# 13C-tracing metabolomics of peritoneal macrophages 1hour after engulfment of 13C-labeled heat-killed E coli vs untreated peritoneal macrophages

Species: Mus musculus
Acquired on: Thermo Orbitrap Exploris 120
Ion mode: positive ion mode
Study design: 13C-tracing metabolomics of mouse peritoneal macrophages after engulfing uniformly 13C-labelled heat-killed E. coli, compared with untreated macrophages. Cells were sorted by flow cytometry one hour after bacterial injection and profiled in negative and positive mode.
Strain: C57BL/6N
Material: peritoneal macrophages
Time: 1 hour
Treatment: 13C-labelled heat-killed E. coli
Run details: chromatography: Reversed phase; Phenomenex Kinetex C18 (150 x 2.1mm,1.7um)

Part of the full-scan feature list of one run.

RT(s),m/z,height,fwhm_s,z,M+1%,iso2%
176,144.982,4.5e6,2,-,-,-
177,85.076,2.4e6,1,-,-,-
177,102.128,2.3e6,4,-,-,-
178,144.982,4.4e6,2,-,-,-
178,110.020,5.1e6,8,-,-,-
178,98.512,2.0e6,2,-,-,-
179,85.076,2.1e6,2,-,-,-
181,110.020,5.0e6,3,-,-,-
182,98.512,2.1e6,3,-,-,-
182,102.128,2.2e6,5,-,-,-
183,110.020,5.1e6,5,-,-,-
184,144.982,4.8e6,7,-,-,-
185,782.568,6.7e6,2,1,49,11
185,808.583,3.6e6,2,1,48,-
185,756.552,1.8e6,2,1,41,11
185,102.128,2.3e6,2,-,-,-
185,74.096,2.0e6,12,-,-,-
187,83.061,1.9e6,2,-,-,-
187,144.982,4.7e6,1,-,-,-
187,685.436,2.4e6,8,-,-,-
188,110.020,4.7e6,3,-,-,-
188,367.336,2.4e6,5,1,30,3
188,98.512,2.0e6,1,-,-,-
188,680.481,2.2e6,8,1,44,-
189,98.512,1.8e6,2,-,-,-
191,110.020,4.4e6,1,-,-,-
191,85.076,2.9e6,2,-,-,-
191,102.128,2.4e6,2,-,-,-
191,83.061,1.7e6,1,-,-,-
192,110.020,4.7e6,4,-,-,-
192,102.128,2.4e6,2,-,-,-
192,144.982,5.1e6,2,-,-,-
193,85.076,4.9e6,1,1,3,-
193,83.061,2.7e6,2,-,-,-
194,74.096,2.3e6,9,1,2,-
196,144.982,5.6e6,10,-,-,-
197,85.076,3.5e6,2,-,-,-
197,81.045,2.6e6,12,-,-,-
200,83.061,2.3e6,1,-,-,-
201,85.076,2.7e6,1,-,-,-
201,98.512,1.9e6,12,-,-,-
202,110.020,4.6e6,5,-,-,-
202,146.980,2.7e6,75,-,-,-
205,102.128,2.3e6,5,-,-,-
206,83.061,1.9e6,2,-,-,-
207,110.020,4.6e6,4,-,-,-
207,102.128,2.5e6,1,-,-,-
208,110.020,4.8e6,3,-,-,-
208,98.512,2.1e6,7,-,-,-
209,83.061,2.2e6,1,-,-,-
210,102.128,2.8e6,5,-,-,-
211,110.020,5.0e6,4,-,-,-
211,81.045,2.1e6,2,-,-,-
211,538.398,6.9e6,10,1,14,4
211,532.440,4.2e6,8,1,32,5
211,515.413,2.1e6,8,-,-,-
212,537.395,2.0e7,10,-,-,-
212,83.061,3.2e6,3,-,-,-
213,85.076,5.2e6,2,-,-,-
214,85.076,6.5e6,1,1,4,-
215,98.512,2.1e6,6,-,-,-
215,110.020,4.9e6,1,-,-,-
215,85.076,4.9e6,1,-,-,-
215,83.061,2.6e6,1,-,-,-
215,144.982,5.8e6,18,-,-,-
217,85.076,5.6e6,1,-,-,-
217,83.061,3.0e6,1,-,-,-
217,110.020,5.5e6,8,-,-,-
217,98.512,2.4e6,3,-,-,-
218,87.092,2.0e6,1,-,-,-
218,128.118,1.8e6,1,1,7,-
218,126.103,1.7e6,1,1,6,-
220,536.166,2.3e7,6,1,50,33
220,85.076,5.9e6,1,-,-,-
220,81.045,3.8e6,9,1,2,-
220,83.061,3.5e6,2,1,2,-
220,124.087,1.8e6,2,1,7,-
220,99.056,1.8e6,1,-,-,-
221,226.951,2.3e6,4,-,-,-
221,90.977,2.0e6,4,-,-,-
221,128.118,2.0e6,1,-,-,-
221,110.071,1.9e6,1,-,-,-
222,782.568,2.9e6,5,1,50,15
222,74.096,2.6e6,15,1,3,-
222,808.583,1.7e6,5,1,50,-
222,102.128,4.1e6,6,1,6,-
222,90.977,2.3e6,2,-,-,-
222,88.112,1.9e6,2,1,3,-
222,130.159,5.0e6,7,1,9,-
222,226.951,4.6e6,2,1,3,1
222,144.982,2.3e7,3,1,4,49
222,83.061,2.6e6,2,-,-,-
223,89.507,2.5e6,6,-,-,-
223,111.020,1.7e6,1,-,-,-
223,98.512,8.9e6,1,-,-,-
223,223.988,4.8e6,6,1,7,-
223,760.586,4.8e6,4,1,46,10
223,85.076,4.7e6,1,-,-,-
223,786.601,2.5e6,4,1,47,-
224,141.959,1.5e7,1,-,-,-
224,90.507,5.6e6,1,-,-,-
224,113.964,2.5e7,1,-,-,-
224,97.515,1.3e7,1,-,-,-
224,82.537,3.1e6,2,-,-,-
224,98.014,2.0e7,1,-,-,-
224,186.981,1.1e7,1,-,-,-
224,68.993,6.4e6,1,-,-,-
224,132.531,6.0e6,1,-,-,-
224,172.956,2.1e6,2,-,-,-
225,89.507,2.1e8,2,1,0,2
225,111.020,1.3e8,2,-,-,-
225,109.522,5.4e7,2,-,-,-
225,328.915,4.7e7,2,1,8,10
225,139.988,1.1e7,3,1,5,41
225,90.009,1.1e7,8,-,-,-
225,393.298,5.5e6,3,1,28,-
225,112.967,3.8e6,1,-,-,-
225,359.819,2.9e6,2,-,-,-
225,200.996,2.5e6,11,-,-,-
225,480.721,2.1e6,3,2,54,-
225,110.020,5.6e8,2,-,-,-
225,98.512,2.9e8,2,-,-,-
225,182.985,2.8e8,3,1,5,13
225,141.959,9.9e7,2,1,3,2
225,287.889,5.6e7,2,1,5,6
225,113.964,5.6e7,1,1,2,3
225,112.018,5.1e7,2,-,-,-
225,110.522,5.0e7,2,-,-,-
225,109.023,3.4e7,5,-,-,-
225,159.969,3.2e7,2,1,4,5
225,181.988,3.2e7,2,1,7,45
225,205.017,2.0e7,4,1,7,47
225,286.892,1.9e7,2,-,-,-
225,97.515,1.7e7,5,-,-,-
225,180.990,1.7e7,3,1,4,17
225,186.981,1.4e7,2,1,5,13
225,305.899,1.4e7,2,1,8,10
225,327.918,1.4e7,2,-,-,-
225,140.962,1.3e7,2,1,3,22
225,110.521,1.1e7,7,-,-,-
225,88.509,1.0e7,2,1,13,3
225,118.528,1.0e7,2,-,-,-
225,163.991,9.6e6,2,1,4,33
225,138.995,9.5e6,2,1,5,38
225,110.519,7.9e6,2,-,-,-
225,90.526,7.7e6,1,-,-,-
225,407.756,7.5e6,4,2,46,-
225,285.894,7.1e6,2,-,-,-
225,77.999,7.0e6,2,-,-,-
225,131.974,6.8e6,2,-,-,-
225,326.920,6.0e6,2,-,-,-
225,139.963,5.8e6,3,-,-,-
225,224.012,5.1e6,2,-,-,-
225,112.520,4.4e6,3,-,-,-
225,304.902,4.3e6,2,-,-,-
225,111.519,3.7e6,3,-,-,-
225,420.764,3.7e6,4,2,49,-
225,90.007,3.5e6,8,-,-,-
225,246.862,2.8e6,2,-,-,-
225,130.035,2.6e6,2,-,-,-
225,112.518,2.6e6,2,-,-,-
225,200.001,2.6e6,2,-,-,-
225,226.012,2.5e6,2,-,-,-
225,99.011,2.5e6,11,-,-,-
225,303.904,2.0e6,2,-,-,-
225,432.822,1.9e6,1,-,-,-
225,184.001,1.9e6,2,-,-,-
225,154.486,1.8e6,2,-,-,-
225,185.983,1.8e6,2,-,-,-
225,142.991,1.7e6,2,-,-,-
225,332.911,1.7e6,2,-,-,-
225,111.020,1.3e8,2,-,-,-
225,154.990,1.2e8,7,1,4,3
225,98.014,3.6e7,2,-,-,-
225,99.512,2.6e7,2,-,-,-
225,102.034,2.4e7,2,-,-,-
225,89.008,2.3e7,2,-,-,-
225,131.534,2.0e7,1,-,-,-
225,99.014,1.8e7,14,-,-,-
225,90.507,1.2e7,3,-,-,-
225,111.522,1.2e7,2,-,-,-
225,100.510,8.7e6,2,-,-,-
225,153.993,8.5e6,2,1,8,54
225,113.017,7.5e6,3,-,-,-
225,152.995,6.1e6,7,-,-,-
225,167.013,5.7e6,2,-,-,-
225,81.521,4.7e6,2,-,-,-
225,125.986,4.6e6,2,-,-,-
225,271.916,3.7e6,2,-,-,-
225,158.972,3.5e6,2,-,-,-
225,209.013,2.9e6,3,-,-,-
225,434.807,2.8e6,4,2,28,-
225,131.035,2.4e6,2,-,-,-
225,132.035,1.8e6,2,-,-,-
225,493.729,1.7e6,3,2,77,-
225,99.013,5.6e6,13,1,15,11
225,122.547,4.0e6,2,-,-,-
225,421.772,2.0e6,3,2,38,-
226,110.522,4.2e7,2,-,-,-
226,131.534,1.6e7,2,-,-,-
226,77.999,6.5e6,2,-,-,-
226,130.522,3.4e6,4,-,-,-
226,89.507,1.9e8,2,-,-,-
226,113.964,5.0e7,3,-,-,-
226,99.512,1.9e7,3,-,-,-
226,130.533,1.8e7,5,-,-,-
226,140.962,6.3e6,1,-,-,-
226,119.014,3.5e6,4,-,-,-
226,90.005,1.7e6,8,-,-,-
226,434.305,3.8e6,4,-,-,-
226,195.993,3.2e6,5,-,-,-
227,98.512,2.3e8,2,1,0,-
227,167.999,3.1e6,4,-,-,-
227,126.972,1.9e6,5,-,-,-
227,116.524,1.8e6,3,-,-,-
227,77.999,5.2e6,2,-,-,-
228,90.507,3.5e6,2,-,-,-
228,131.974,7.0e6,2,-,-,-
228,110.020,3.7e8,2,-,-,-
228,172.956,3.0e6,4,-,-,-
229,89.507,1.5e8,1,-,-,-
229,112.018,1.4e7,2,-,-,-
229,202.078,3.4e6,15,-,-,-
229,87.004,1.9e6,15,-,-,-
229,110.020,3.5e8,2,-,-,-
229,89.507,1.4e8,2,-,-,-
229,111.020,3.6e7,3,-,-,-
230,118.528,7.7e6,5,-,-,-
230,77.999,5.7e6,2,-,-,-
230,130.533,1.0e7,3,-,-,-
230,98.512,2.1e8,3,-,-,-
230,102.034,6.4e6,4,-,-,-
230,113.964,4.9e7,5,1,3,-
230,141.959,3.8e7,2,-,-,-
230,159.969,1.3e7,3,-,-,-
230,131.974,8.6e6,3,-,-,-
231,98.512,2.0e8,4,-,-,-
231,89.507,1.3e8,1,-,-,-
231,90.507,2.4e6,6,-,-,-
231,89.507,1.3e8,4,-,-,-
231,97.515,1.4e7,5,-,-,-
231,112.018,1.1e7,3,-,-,-
232,111.020,3.0e7,5,-,-,-
232,184.986,4.2e6,2,-,-,-
232,131.974,8.3e6,14,-,-,-
232,113.964,4.4e7,3,-,-,-
233,90.009,6.8e6,5,-,-,-
233,68.993,4.3e6,3,-,-,-
233,111.522,2.2e6,5,-,-,-
233,159.969,9.6e6,3,-,-,-
234,89.507,1.1e8,1,-,-,-
234,144.982,3.8e6,3,1,7,-
234,110.018,2.0e6,9,-,-,-
234,158.961,4.0e6,3,-,-,-
235,89.507,9.3e7,1,1,2,-
236,110.020,1.9e8,1,-,-,-
236,98.512,1.4e8,1,-,-,-
236,118.528,5.3e6,6,-,-,-
236,68.993,2.9e6,1,-,-,-
236,111.020,2.2e7,3,-,-,-
236,154.990,4.4e7,9,-,-,-
236,110.522,1.6e7,2,-,-,-
236,159.969,7.9e6,5,-,-,-
236,77.999,4.2e6,2,-,-,-
236,184.986,3.0e6,2,-,-,-
237,110.020,2.2e8,3,-,-,-
237,182.985,5.0e7,2,-,-,-
237,97.515,9.5e6,5,-,-,-
237,102.034,4.2e6,2,-,-,-
237,89.507,8.5e7,1,-,-,-
237,113.964,3.7e7,4,-,-,-
237,141.959,2.2e7,2,-,-,-
237,144.982,3.1e6,2,-,-,-
238,144.982,2.9e6,3,-,-,-
238,113.964,3.4e7,4,-,-,-
238,110.522,1.4e7,5,-,-,-
238,99.014,8.7e6,1,-,-,-
239,77.999,3.7e6,5,-,-,-
239,68.994,2.6e6,2,-,-,-
240,88.509,4.5e6,4,-,-,-
240,89.507,7.3e7,2,-,-,-
240,97.515,7.1e6,4,-,-,-
241,98.512,1.2e8,1,-,-,-
241,68.993,2.4e6,1,-,-,-
241,111.020,1.4e7,4,-,-,-
242,98.512,1.1e8,1,1,0,2
242,89.507,7.3e7,4,-,-,-
242,159.969,6.1e6,4,-,-,-
242,186.956,4.5e6,13,-,-,-
242,180.990,2.1e6,8,-,-,-
242,109.523,1.8e6,1,-,-,-
242,110.020,1.2e8,2,-,-,-
242,118.528,3.3e6,5,-,-,-
242,98.512,1.1e8,2,-,-,-
243,113.964,2.6e7,6,-,-,-
243,199.988,4.6e6,8,1,6,-
243,68.993,2.1e6,1,-,-,-
243,171.993,3.0e6,7,-,-,-
244,89.507,5.8e7,1,-,-,-
244,77.999,3.0e6,2,-,-,-
244,68.993,2.2e6,1,-,-,-
244,98.512,9.7e7,2,-,-,-
245,98.512,1.0e8,1,-,-,-
245,110.020,9.7e7,4,-,-,-
245,89.507,6.2e7,4,-,-,-
245,158.961,1.5e7,21,1,3,-
245,111.020,1.2e7,4,-,-,-
245,97.515,6.0e6,2,-,-,-
245,112.018,5.0e6,5,-,-,-
245,199.988,4.7e6,3,1,3,-
245,171.993,3.1e6,4,-,-,-
245,176.972,3.0e6,2,-,-,-
245,68.993,2.1e6,2,-,-,-
245,77.999,2.5e6,3,-,-,-
246,159.969,4.9e6,3,-,-,-
247,89.507,5.0e7,1,-,-,-
247,98.512,8.9e7,3,-,-,-
247,110.020,7.6e7,1,-,-,-
248,110.020,6.4e7,1,1,0,-
248,68.993,1.8e6,8,-,-,-
249,131.974,3.7e6,2,-,-,-
249,98.512,8.2e7,2,-,-,-
249,182.985,2.0e7,1,-,-,-
249,113.964,1.8e7,2,-,-,-
249,141.959,1.2e7,1,-,-,-
249,77.999,2.4e6,12,-,-,-
250,110.020,5.9e7,2,-,-,-
250,110.020,6.7e7,5,-,-,-
250,176.972,2.4e6,3,-,-,-
250,89.507,4.1e7,1,-,-,-
251,89.507,4.5e7,3,-,-,-
251,182.985,1.9e7,4,-,-,-
251,109.023,3.6e6,3,-,-,-
251,88.509,2.8e6,2,-,-,-
251,118.528,2.3e6,5,-,-,-
252,141.959,1.1e7,7,-,-,-
252,89.507,4.0e7,1,-,-,-
252,159.969,4.5e6,4,-,-,-
252,176.972,2.4e6,2,-,-,-
252,98.512,7.5e7,2,-,-,-
253,171.993,2.1e6,2,-,-,-
253,159.969,4.1e6,1,-,-,-
253,88.509,2.3e6,4,-,-,-
254,113.964,1.5e7,4,-,-,-
254,90.526,3.0e6,3,-,-,-
254,89.507,4.0e7,4,-,-,-
254,110.522,3.4e6,1,-,-,-
254,110.020,4.3e7,1,-,-,-
254,159.969,3.8e6,3,-,-,-
254,98.512,7.1e7,1,1,6,2
255,171.993,1.9e6,14,-,-,-
255,99.513,4.0e6,1,-,-,-
255,118.528,2.0e6,9,-,-,-
255,98.512,6.5e7,1,1,0,-
255,110.020,3.9e7,2,1,0,-
255,176.972,1.9e6,6,-,-,-
255,102.034,1.8e6,7,-,-,-
256,98.512,6.7e7,2,1,0,-
256,88.509,1.9e6,2,-,-,-
257,110.522,3.1e6,11,-,-,-
257,90.526,2.9e6,3,-,-,-
257,113.964,1.3e7,2,-,-,-
257,110.020,3.3e7,3,1,0,-
258,97.515,3.6e6,1,-,-,-
258,98.512,6.3e7,3,1,0,-
258,89.507,3.0e7,1,-,-,-
258,99.513,3.9e6,1,-,-,-
258,141.959,8.1e6,2,-,-,-
258,158.961,7.9e6,21,-,-,-
258,159.969,3.5e6,2,-,-,-
258,88.509,1.8e6,4,-,-,-
258,89.507,3.2e7,2,-,-,-
259,97.515,3.9e6,8,-,-,-
259,112.018,2.1e6,1,-,-,-
260,98.512,6.0e7,2,-,-,-
260,159.969,3.7e6,2,-,-,-
260,110.020,2.8e7,3,-,-,-
260,113.964,1.2e7,3,-,-,-
261,98.512,5.9e7,1,1,0,3
261,90.526,3.1e6,4,-,-,-
261,89.507,3.1e7,2,-,-,-
262,98.512,5.6e7,2,-,-,-
262,77.999,2.0e6,6,-,-,-
263,110.020,2.3e7,5,1,0,8
263,141.959,7.6e6,4,-,-,-
263,154.990,6.5e6,15,-,-,-
263,111.020,4.2e6,1,-,-,-
263,99.513,3.8e6,1,-,-,-
263,89.507,2.8e7,1,-,-,-
263,182.985,1.0e7,37,-,-,-
263,186.956,2.1e6,19,-,-,-
264,98.512,5.3e7,1,-,-,-
264,159.969,3.4e6,4,-,-,-
266,89.507,2.6e7,5,-,-,-
266,99.513,3.6e6,1,-,-,-
266,89.507,2.6e7,1,-,-,-
267,97.515,3.1e6,4,-,-,-
267,90.526,2.9e6,3,-,-,-
267,110.020,1.6e7,1,-,-,-
268,110.020,1.6e7,1,-,-,-
